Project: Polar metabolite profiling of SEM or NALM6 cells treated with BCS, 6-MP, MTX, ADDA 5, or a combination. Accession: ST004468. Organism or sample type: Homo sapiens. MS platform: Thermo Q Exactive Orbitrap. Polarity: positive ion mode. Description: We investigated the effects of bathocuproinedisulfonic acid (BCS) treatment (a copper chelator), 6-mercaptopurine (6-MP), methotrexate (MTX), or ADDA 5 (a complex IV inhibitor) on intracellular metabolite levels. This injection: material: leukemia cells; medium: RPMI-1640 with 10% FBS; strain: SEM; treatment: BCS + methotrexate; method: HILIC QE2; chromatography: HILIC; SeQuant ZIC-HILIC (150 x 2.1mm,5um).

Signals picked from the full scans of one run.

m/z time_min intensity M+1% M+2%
430.038 9.95 3.4e5 - -
267.061 9.95 2.6e5 - -
382.145 9.95 2.4e5 - -
461.077 9.95 2.3e5 - -
336.140 9.95 2.2e5 - -
177.033 9.95 2.1e5 - -
530.055 9.95 2.0e5 - -
244.081 9.95 2.0e5 - -
126.266 9.95 1.7e5 - -
159.113 9.97 2.7e5 - -
285.094 9.97 2.3e5 - -
309.079 9.97 1.9e5 - -
353.097 9.97 1.8e5 - -
362.032 9.97 1.6e5 - -
197.092 10.00 1.5e6 14 -
649.094 10.00 1.0e6 34 -
292.114 10.00 6.8e5 - -
981.142 10.00 6.7e5 48 29
261.071 10.00 6.1e5 - -
188.103 10.00 3.6e5 - -
345.034 10.00 3.4e5 - -
80.973 10.00 2.4e5 - -
124.039 10.00 2.2e5 - -
212.103 10.00 2.0e5 - -
357.008 10.00 1.9e5 - -
225.087 10.00 1.9e5 - -
244.092 10.00 1.9e5 - -
140.011 10.02 1.5e6 - -
216.087 10.02 1.1e6 - -
88.076 10.02 9.2e5 - -
294.101 10.02 6.8e5 - -
315.080 10.02 6.6e5 - -
234.097 10.02 3.5e5 - -
420.085 10.02 3.5e5 - -
398.082 10.02 2.6e5 - -
136.039 10.02 2.4e5 - -
279.082 10.02 1.9e5 - -
188.055 10.02 1.9e5 - -
264.108 10.02 1.7e5 - -
178.050 10.02 1.5e5 - -
